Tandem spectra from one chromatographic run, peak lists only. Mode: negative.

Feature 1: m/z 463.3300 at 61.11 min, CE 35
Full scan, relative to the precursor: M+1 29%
Ion m/z | 135.8482 | 154.0288 | 164.0233 | 197.1106 | 239.1652 | 250.9185 | 277.8893 | 290.3340 | 304.9724 | 321.1255 | 325.2249 | 343.3006 | 356.6614 | 357.9999 | 375.2908 | 379.2137 | 382.1757 | 384.3891 | 389.1473 | 390.8945 | 395.9937 | 400.4418 | 401.4300 | 402.4313 | 417.1417 | 419.3343 | 420.3875 | 425.1817 | 427.2313 | 428.1118 | 431.3975 | 443.3783 | 445.2816 | 446.3877 | 447.4244 | 449.1626
Int. | 24 | 572 | 157 | 30 | 24 | 22 | 26 | 55 | 43 | 32 | 24 | 29 | 33 | 86 | 264 | 26 | 27 | 22 | 103 | 202 | 63 | 23 | 407 | 999 | 48 | 704 | 596 | 25 | 162 | 167 | 72 | 35 | 348 | 160 | 49 | 107

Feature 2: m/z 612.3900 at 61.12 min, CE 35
Ion m/z | 178.1470 | 234.0769 | 346.1055 | 366.7355 | 392.1541 | 406.2635 | 423.2151 | 434.3881 | 437.7281 | 460.4824 | 464.3488 | 473.2915 | 477.1867 | 493.0220 | 508.4434 | 515.1595 | 515.9581 | 532.5186 | 533.5065 | 534.4247 | 538.4372 | 541.1271 | 548.3810 | 552.3370 | 566.0128 | 566.7029 | 568.3724 | 574.0458 | 581.9557 | 583.2966 | 594.4591 | 597.2280
Int. | 44 | 25 | 53 | 37 | 112 | 40 | 30 | 23 | 43 | 64 | 135 | 120 | 67 | 33 | 999 | 31 | 36 | 51 | 44 | 23 | 24 | 26 | 72 | 353 | 65 | 23 | 26 | 38 | 44 | 39 | 187 | 74

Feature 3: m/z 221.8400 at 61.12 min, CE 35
Ion m/z | 79.9006 | 177.1761 | 178.0343 | 178.8722 | 192.1795 | 193.1737 | 201.0353 | 203.2542 | 203.9395 | 204.7567 | 205.8676 | 207.0105
Int. | 34 | 64 | 46 | 55 | 24 | 70 | 33 | 76 | 999 | 59 | 35 | 40

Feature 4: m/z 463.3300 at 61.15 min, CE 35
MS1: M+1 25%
Ion m/z | 153.9897 | 209.7565 | 254.3109 | 315.3072 | 326.3179 | 339.2953 | 346.0400 | 348.1502 | 353.2191 | 356.2917 | 360.3700 | 364.1541 | 367.1379 | 375.2740 | 379.0724 | 387.2397 | 392.9707 | 401.4573 | 405.2621 | 416.0262 | 417.1103 | 417.8680 | 419.2515 | 420.2299 | 421.1641 | 425.2646 | 426.2817 | 427.1816 | 428.1788 | 433.1649 | 434.2677 | 443.4453 | 445.1917 | 446.3953 | 448.4282 | 449.1558
Int. | 635 | 26 | 26 | 35 | 470 | 35 | 37 | 55 | 58 | 61 | 30 | 50 | 27 | 461 | 48 | 28 | 43 | 295 | 80 | 45 | 214 | 83 | 999 | 172 | 119 | 54 | 145 | 203 | 391 | 62 | 67 | 92 | 279 | 486 | 55 | 68

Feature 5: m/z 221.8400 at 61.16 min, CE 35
Ion m/z | 95.0705 | 101.0544 | 135.1329 | 138.0251 | 144.8991 | 164.8375 | 177.0847 | 178.0469 | 178.9579 | 182.9084 | 185.9447 | 193.2353 | 193.9776 | 201.1275 | 204.8076 | 206.1263 | 207.1099
Int. | 78 | 225 | 229 | 128 | 92 | 198 | 569 | 914 | 287 | 441 | 407 | 929 | 170 | 610 | 999 | 550 | 206

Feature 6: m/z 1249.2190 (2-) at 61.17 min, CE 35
Ion m/z | 843.5758 | 861.7089 | 910.8176 | 918.2466 | 939.7552 | 946.5776 | 1016.9166 | 1022.1886 | 1024.2373 | 1025.1202 | 1030.5054 | 1039.1772 | 1039.8076 | 1045.3225 | 1060.4010 | 1087.8706 | 1101.4425 | 1117.9869 | 1181.5168 | 1188.3740 | 1196.0977 | 1203.4800 | 1212.6295 | 1213.8995 | 1216.4374 | 1218.4503 | 1219.2424 | 1225.1392 | 1225.7800 | 1227.1931 | 1227.8170 | 1231.3018 | 1234.5225 | 1937.0632 | 1990.9895 | 1999.3904
Int. | 25 | 52 | 41 | 57 | 38 | 56 | 30 | 29 | 573 | 69 | 62 | 31 | 79 | 67 | 40 | 27 | 58 | 30 | 31 | 37 | 26 | 194 | 297 | 23 | 69 | 798 | 68 | 231 | 98 | 999 | 951 | 63 | 392 | 62 | 56 | 40

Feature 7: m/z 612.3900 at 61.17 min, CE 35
Ion m/z | 226.9494 | 309.0806 | 339.0220 | 349.2641 | 392.4322 | 408.0207 | 434.5176 | 450.2849 | 473.3541 | 477.2661 | 487.3284 | 498.2426 | 508.3487 | 534.4542 | 546.4950 | 548.4311 | 552.2640 | 567.5360 | 568.3934 | 569.1041 | 576.0669 | 577.1796 | 593.8356 | 594.5073 | 597.0268 | 603.1541
Int. | 31 | 26 | 34 | 28 | 27 | 23 | 38 | 28 | 33 | 60 | 21 | 67 | 999 | 58 | 32 | 53 | 132 | 36 | 22 | 24 | 81 | 20 | 26 | 40 | 24 | 30

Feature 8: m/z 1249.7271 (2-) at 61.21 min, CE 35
Ion m/z | 967.2051 | 991.0984 | 1001.5387 | 1024.0339 | 1024.7202 | 1030.7361 | 1039.4304 | 1045.6096 | 1052.1091 | 1154.0227 | 1165.6873 | 1169.2268 | 1203.6423 | 1209.3154 | 1212.2581 | 1218.5847 | 1225.7352 | 1227.4175 | 1228.2079 | 1231.2393 | 1234.0647 | 1234.7521 | 1998.5051
Int. | 43 | 21 | 41 | 113 | 132 | 29 | 45 | 33 | 28 | 26 | 31 | 23 | 74 | 65 | 150 | 366 | 76 | 999 | 34 | 100 | 113 | 176 | 43

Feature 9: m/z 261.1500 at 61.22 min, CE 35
Ion m/z | 243.1410 | 245.1677
Int. | 999 | 36

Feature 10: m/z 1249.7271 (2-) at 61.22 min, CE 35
Ion m/z | 939.9205 | 1024.4568 | 1025.3782 | 1030.2612 | 1031.3959 | 1036.7029 | 1039.5554 | 1045.8224 | 1076.2063 | 1203.3518 | 1204.1895 | 1212.7189 | 1213.3402 | 1218.9059 | 1225.8047 | 1227.5107 | 1228.3005 | 1230.9209 | 1232.1580 | 1234.5745
Int. | 33 | 203 | 33 | 36 | 22 | 31 | 81 | 46 | 21 | 100 | 36 | 106 | 41 | 391 | 73 | 999 | 405 | 23 | 23 | 270

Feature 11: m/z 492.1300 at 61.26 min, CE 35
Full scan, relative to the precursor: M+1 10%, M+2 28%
Ion m/z | 162.0133 | 206.1049 | 267.0953 | 285.2521 | 311.1349 | 386.1097 | 404.3266 | 447.7088 | 448.3694 | 454.2409 | 455.4654 | 456.3503 | 457.2589 | 464.3051 | 474.1711
Int. | 76 | 90 | 212 | 65 | 57 | 24 | 41 | 29 | 130 | 511 | 367 | 999 | 21 | 36 | 38

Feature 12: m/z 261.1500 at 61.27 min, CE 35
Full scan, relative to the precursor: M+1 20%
Ion m/z | 217.0507 | 243.1332
Int. | 24 | 999

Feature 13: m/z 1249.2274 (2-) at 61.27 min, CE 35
Ion m/z | 643.5480 | 870.1437 | 910.7921 | 982.0814 | 989.4536 | 995.5280 | 1024.1130 | 1024.8182 | 1030.4214 | 1031.0269 | 1037.0618 | 1039.0234 | 1054.9720 | 1068.5010 | 1076.1350 | 1092.5319 | 1161.1443 | 1175.9005 | 1196.6548 | 1203.2731 | 1205.1927 | 1209.7847 | 1212.5176 | 1216.8597 | 1218.0886 | 1218.7728 | 1219.8536 | 1225.2747 | 1225.8801 | 1227.2284 | 1227.8513 | 1231.2211 | 1234.5374 | 1516.8929
Int. | 24 | 29 | 66 | 32 | 46 | 38 | 202 | 180 | 260 | 28 | 32 | 108 | 28 | 20 | 29 | 27 | 28 | 37 | 62 | 84 | 22 | 63 | 122 | 51 | 449 | 430 | 23 | 326 | 129 | 999 | 757 | 160 | 253 | 20

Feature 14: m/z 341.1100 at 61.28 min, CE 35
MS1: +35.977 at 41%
Ion m/z | 131.1166 | 134.0681 | 142.9143 | 152.0872 | 173.1938 | 178.9465 | 179.8728 | 206.0258 | 210.9735 | 226.7780 | 231.0195 | 252.8661 | 255.2175 | 257.1701 | 263.1247 | 281.1284 | 295.0000 | 297.1527 | 305.0223 | 310.3303 | 312.3085 | 313.3131 | 322.2314 | 323.1449 | 325.0305 | 326.1473 | 326.8993
Int. | 32 | 92 | 73 | 158 | 21 | 208 | 71 | 33 | 70 | 29 | 30 | 43 | 80 | 36 | 48 | 100 | 64 | 249 | 146 | 57 | 76 | 148 | 179 | 999 | 50 | 411 | 55

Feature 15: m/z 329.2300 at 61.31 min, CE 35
Ion m/z | 163.0463 | 171.1230 | 180.0621 | 181.1642 | 183.2228 | 193.0869 | 197.1287 | 199.2370 | 201.0454 | 209.1255 | 211.0605 | 229.1893 | 239.1924 | 241.1750 | 257.0662 | 267.2354 | 269.2525 | 283.2154 | 285.1265 | 291.2523 | 293.2990 | 309.3018 | 311.2363 | 313.3036 | 314.3273
Int. | 26 | 383 | 27 | 22 | 30 | 21 | 129 | 25 | 21 | 44 | 482 | 882 | 29 | 21 | 27 | 28 | 23 | 26 | 240 | 49 | 468 | 86 | 999 | 56 | 85

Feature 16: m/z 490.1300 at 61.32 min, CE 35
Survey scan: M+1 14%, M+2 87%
Ion m/z | 443.0917 | 444.3445 | 454.1972 | 472.3413
Int. | 25 | 22 | 999 | 28

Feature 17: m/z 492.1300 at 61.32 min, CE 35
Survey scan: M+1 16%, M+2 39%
Ion m/z | 162.0244 | 202.8917 | 206.1119 | 267.1902 | 285.1744 | 311.1920 | 345.2500 | 386.2723 | 445.4489 | 448.2498 | 454.2721 | 455.2227 | 456.2105 | 464.3531 | 474.2141
Int. | 97 | 24 | 60 | 236 | 110 | 79 | 30 | 40 | 68 | 128 | 531 | 192 | 999 | 50 | 41

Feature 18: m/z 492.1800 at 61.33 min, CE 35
Ion m/z | 161.9950 | 206.0431 | 267.1448 | 285.2956 | 311.1053 | 386.2494 | 404.1211 | 430.2070 | 431.2801 | 447.2927 | 448.2209 | 454.2757 | 455.5383 | 456.3492 | 457.3913 | 464.3435 | 473.4927 | 475.6755 | 478.2982
Int. | 48 | 98 | 199 | 44 | 137 | 56 | 50 | 81 | 27 | 26 | 135 | 400 | 87 | 999 | 44 | 60 | 21 | 27 | 21

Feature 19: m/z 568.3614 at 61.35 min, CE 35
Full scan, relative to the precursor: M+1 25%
Ion m/z | 508.4099
Int. | 999

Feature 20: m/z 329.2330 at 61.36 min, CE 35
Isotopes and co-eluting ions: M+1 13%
Ion m/z | 125.0718 | 127.0848 | 139.0350 | 155.0687 | 157.1878 | 171.1378 | 183.2021 | 185.1725 | 193.2086 | 199.0381 | 201.0307 | 209.2003 | 211.1270 | 213.1871 | 229.2375 | 285.1522 | 291.2350 | 293.2732 | 309.3792 | 311.2436 | 312.6901 | 314.0720
Int. | 22 | 24 | 33 | 35 | 22 | 565 | 65 | 50 | 40 | 51 | 44 | 58 | 553 | 42 | 999 | 166 | 81 | 615 | 119 | 992 | 25 | 72

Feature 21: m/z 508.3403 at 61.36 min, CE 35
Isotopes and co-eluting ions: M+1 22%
Ion m/z | 224.2294 | 281.3099 | 301.1284 | 311.3887 | 315.2155 | 325.1760 | 329.0562 | 341.9689 | 355.1987 | 358.1472 | 362.9653 | 364.2061 | 403.6822 | 407.0527 | 407.9237 | 412.3014 | 419.3316 | 420.2306 | 421.4561 | 440.1255 | 447.2452 | 447.8733 | 450.1779 | 462.3467 | 464.0180 | 464.7887 | 470.2496 | 472.1020 | 473.0715 | 476.0425 | 476.9243 | 478.3056 | 490.1832 | 490.9601 | 493.3988 | 494.2016
Int. | 388 | 142 | 69 | 74 | 142 | 54 | 46 | 86 | 119 | 49 | 126 | 46 | 55 | 130 | 44 | 246 | 85 | 372 | 312 | 126 | 50 | 80 | 137 | 166 | 264 | 92 | 968 | 999 | 117 | 412 | 236 | 530 | 646 | 323 | 56 | 70

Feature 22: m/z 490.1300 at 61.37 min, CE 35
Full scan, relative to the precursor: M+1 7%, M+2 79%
Ion m/z | 443.2380 | 444.3707 | 454.2896 | 455.1992
Int. | 36 | 21 | 999 | 29

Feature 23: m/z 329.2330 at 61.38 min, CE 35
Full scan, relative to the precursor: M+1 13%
Ion m/z | 155.0385 | 156.9081 | 171.1004 | 287.2300 | 311.2219 | 313.2763 | 314.3802
Int. | 21 | 25 | 38 | 20 | 115 | 999 | 26

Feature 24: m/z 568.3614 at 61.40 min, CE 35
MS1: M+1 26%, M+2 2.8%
Ion m/z | 508.3725
Int. | 999

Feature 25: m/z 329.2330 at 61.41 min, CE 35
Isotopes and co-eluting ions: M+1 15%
Ion m/z | 126.9600 | 139.0633 | 171.0683 | 183.1366 | 185.1698 | 193.0427 | 197.0687 | 201.1069 | 209.1415 | 211.1244 | 213.2400 | 229.1465 | 249.1935 | 285.1705 | 291.2964 | 293.3540 | 309.2829 | 311.2493
Int. | 22 | 35 | 473 | 41 | 33 | 23 | 33 | 24 | 48 | 490 | 21 | 999 | 24 | 44 | 50 | 520 | 136 | 790

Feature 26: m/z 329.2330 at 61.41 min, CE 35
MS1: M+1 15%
Ion m/z | 157.1476 | 171.1207 | 230.2034 | 294.7752 | 311.2990 | 313.2513
Int. | 28 | 54 | 33 | 46 | 122 | 999

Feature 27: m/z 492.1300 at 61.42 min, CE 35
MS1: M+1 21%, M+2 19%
Ion m/z | 161.9913 | 205.9737 | 267.1685 | 280.1577 | 285.3231 | 311.2275 | 404.4135 | 420.2119 | 430.2475 | 445.8398 | 447.1234 | 448.1556 | 454.1793 | 455.2931 | 456.1966 | 457.1692 | 464.3158 | 465.2777 | 473.4134 | 474.2310
Int. | 64 | 98 | 204 | 22 | 39 | 67 | 26 | 22 | 27 | 66 | 29 | 83 | 413 | 117 | 999 | 63 | 34 | 33 | 27 | 34

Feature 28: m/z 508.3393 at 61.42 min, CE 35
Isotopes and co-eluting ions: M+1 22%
Ion m/z | 224.0337 | 283.3123 | 472.2841 | 476.3402 | 478.4395 | 490.3448
Int. | 20 | 999 | 61 | 27 | 103 | 116

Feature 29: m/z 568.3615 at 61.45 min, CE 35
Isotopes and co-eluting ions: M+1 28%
Ion m/z | 508.3853
Int. | 999

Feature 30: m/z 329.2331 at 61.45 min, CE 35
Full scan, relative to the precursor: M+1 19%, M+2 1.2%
Ion m/z | 127.0670 | 171.0912 | 230.2678 | 293.3025 | 295.2871 | 311.2556 | 313.2802
Int. | 28 | 59 | 30 | 28 | 116 | 111 | 999

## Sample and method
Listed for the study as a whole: food metagenome, blank sample
MS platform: LTQ-FT (Thermo Fisher Scientific)
Sample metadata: food: Pork sausage Vienna; organism: food metagenome
Study: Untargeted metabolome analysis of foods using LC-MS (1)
